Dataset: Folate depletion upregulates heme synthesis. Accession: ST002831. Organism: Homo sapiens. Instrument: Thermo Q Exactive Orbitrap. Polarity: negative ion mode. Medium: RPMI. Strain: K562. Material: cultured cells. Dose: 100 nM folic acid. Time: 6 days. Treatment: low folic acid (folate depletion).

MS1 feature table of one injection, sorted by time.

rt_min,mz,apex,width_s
11.72,236.023,1.6e5,10
11.72,126.020,1.4e5,98
11.72,275.041,1.4e5,15
11.72,450.089,1.4e5,13
11.72,383.009,1.1e5,9
11.72,492.093,1.1e5,13
11.72,233.030,9.5e4,16
11.72,312.007,9.0e4,9
11.72,129.092,8.9e4,199
11.72,226.942,8.3e4,8
11.72,113.024,7.8e4,26
11.74,313.004,2.7e5,10
11.74,333.057,2.0e5,12
11.74,504.039,1.7e5,9
11.74,655.111,1.2e5,12
11.74,347.026,1.2e5,15
11.76,165.040,6.2e5,17
11.76,78.959,4.7e5,24
11.76,219.014,4.2e5,15
11.76,306.067,3.3e5,13
11.76,209.030,3.3e5,13
11.76,170.009,2.9e5,35
11.76,480.080,1.3e5,7
11.76,329.062,1.3e5,14
11.76,272.088,1.2e5,11
11.76,275.052,9.7e4,11
11.76,649.094,9.6e4,12
11.76,134.047,8.1e4,63
11.76,347.062,7.9e4,24
11.76,261.061,7.9e4,14
11.78,633.129,6.9e5,13
11.79,264.072,2.7e5,20
11.79,188.020,2.2e5,20
11.79,167.994,1.3e5,24
11.79,88.004,1.1e5,28
11.83,233.011,4.4e5,10
11.83,245.030,2.7e5,17
11.83,162.004,2.5e5,11
11.83,588.075,2.1e5,14
11.83,232.014,1.3e5,9
11.83,86.025,1.1e5,17
11.83,293.956,1.0e5,9
11.83,279.052,9.3e4,4
11.83,306.567,8.7e4,11
11.83,74.994,7.9e4,61
11.83,304.996,7.6e4,10
11.85,311.052,1.1e5,17
11.86,110.970,3.6e5,11
11.86,200.965,3.2e5,11
11.86,308.978,3.2e5,23
11.86,128.968,2.3e5,11
11.86,215.020,1.8e5,46
11.86,221.938,1.4e5,9
11.86,242.030,9.6e4,12
11.86,188.001,8.4e4,9
11.86,371.933,8.0e4,9
11.88,500.068,4.2e5,17
11.90,287.953,5.9e5,11
11.90,209.976,5.5e5,13
11.90,213.015,3.7e5,13
11.90,434.038,2.7e5,13
11.90,289.949,2.4e5,12
11.90,138.987,2.1e5,15
11.90,290.947,1.9e5,11
11.90,132.995,1.9e5,13
11.90,261.072,1.8e5,13
11.90,144.945,1.7e5,13
11.90,376.894,1.6e5,8
11.90,299.916,1.4e5,7
11.90,558.038,1.3e5,8
11.90,192.962,1.1e5,11
11.90,204.980,1.0e5,9
11.90,211.971,9.4e4,15
11.90,198.954,9.2e4,26
11.90,334.022,8.9e4,10
11.90,212.969,8.7e4,11
11.90,114.984,7.6e4,11
11.90,229.046,7.5e4,11
11.92,270.939,8.1e5,14
11.92,269.942,2.1e5,14
11.92,314.946,1.0e5,9
11.92,608.953,9.2e4,9
11.92,610.906,7.8e4,11
11.94,309.046,7.7e5,13
11.94,594.926,4.7e5,9
11.94,275.017,3.1e5,12
11.94,366.927,2.2e5,13
11.94,348.916,1.5e5,12
11.94,454.074,1.4e5,15
11.94,616.908,1.4e5,8
11.94,247.057,1.2e5,11
11.94,315.047,9.1e4,14
11.94,272.928,8.5e4,8
11.94,125.035,7.7e4,20
11.94,271.938,7.6e4,14
11.96,368.026,2.4e5,12
11.96,248.041,1.2e5,16
11.97,204.015,7.6e5,15
11.97,518.956,7.5e5,14
11.97,361.041,7.4e5,13
11.97,258.975,4.0e5,15
11.97,316.031,1.5e5,13
11.97,284.041,1.3e5,15
11.97,319.031,1.3e5,14
11.97,326.052,1.3e5,14
11.97,160.025,9.6e4,28
11.97,376.052,7.6e4,15
11.99,371.062,1.6e5,13
12.01,493.945,3.6e5,11
12.01,111.020,3.4e5,15
12.01,416.014,2.9e5,9
12.01,318.046,2.4e5,14
12.01,520.907,2.3e5,14
12.01,417.022,1.7e5,14
12.01,241.012,1.3e5,17
12.01,204.051,1.2e5,13
12.01,500.959,1.0e5,9
12.01,235.009,1.0e5,12
12.01,407.014,1.0e5,10
12.01,264.942,1.0e5,10
12.03,392.903,4.3e5,14
12.03,364.982,1.2e5,13
12.03,522.940,1.0e5,16
12.05,259.022,3.4e5,14
12.05,307.030,2.6e5,20
12.05,442.017,2.2e5,14
12.05,323.028,1.9e5,12
12.05,347.025,1.6e5,12
12.05,282.953,1.2e5,12
12.05,844.933,1.1e5,15
12.05,174.937,1.1e5,13
12.07,388.935,4.2e5,10
12.07,279.052,1.8e5,4
12.07,304.982,1.5e5,9
12.07,526.911,1.3e5,20
12.08,211.001,4.3e5,13
12.08,168.991,4.1e5,17
12.08,246.025,3.0e5,10
12.08,436.956,2.9e5,11
12.08,252.960,2.7e5,14
12.08,98.956,2.5e5,11
12.08,196.923,2.4e5,9
12.08,138.971,1.8e5,11
12.08,421.959,1.7e5,11
12.08,85.029,1.7e5,15
12.08,312.949,1.3e5,16
12.08,144.980,1.2e5,15
12.08,118.942,1.2e5,15
12.08,630.965,1.1e5,10
12.08,335.043,1.0e5,9
12.08,678.988,9.2e4,14
12.08,343.993,9.0e4,9
12.08,602.902,8.8e4,13
12.10,288.987,1.2e5,9
12.12,198.004,1.2e5,22
12.12,191.012,1.2e5,22
12.12,231.014,8.5e4,13
12.16,294.993,8.5e5,16
12.16,264.952,6.8e5,41
12.16,360.971,3.8e5,25
12.16,212.989,2.3e5,15
12.16,293.997,2.0e5,16
12.16,87.009,1.9e5,22
12.16,154.015,1.3e5,26
12.16,458.937,8.7e4,11
12.19,191.027,1.0e5,15
12.21,372.971,2.3e5,17
12.27,370.042,1.3e5,28
12.29,259.009,2.0e5,14
12.30,342.047,6.1e5,14
12.30,272.041,2.6e5,13
12.30,604.070,2.1e5,14
12.30,299.051,1.7e5,10
12.30,376.041,1.4e5,35
12.30,287.041,1.1e5,49
12.30,431.046,9.1e4,17
12.32,368.999,3.8e5,16
12.34,251.469,7.7e5,15
12.34,354.061,6.2e5,11
12.34,503.945,4.7e5,14
12.34,127.004,2.3e5,22
12.34,402.011,1.4e5,12
12.34,252.468,1.0e5,14
12.34,247.046,9.3e4,12
12.36,344.062,9.5e4,13
12.37,161.009,9.1e4,39
12.37,453.089,8.9e4,13
12.37,521.957,8.0e4,14
12.39,292.031,9.3e4,21
12.39,274.020,8.6e4,14
12.41,357.046,1.5e5,20
12.41,401.036,1.1e5,19
12.41,322.042,1.0e5,26
12.41,233.030,9.7e4,13
12.41,525.926,7.7e4,15
12.43,328.031,1.5e5,18
12.45,99.009,5.5e5,7
12.45,413.036,1.2e5,18
12.48,96.970,3.5e5,63
12.48,157.007,1.0e5,7
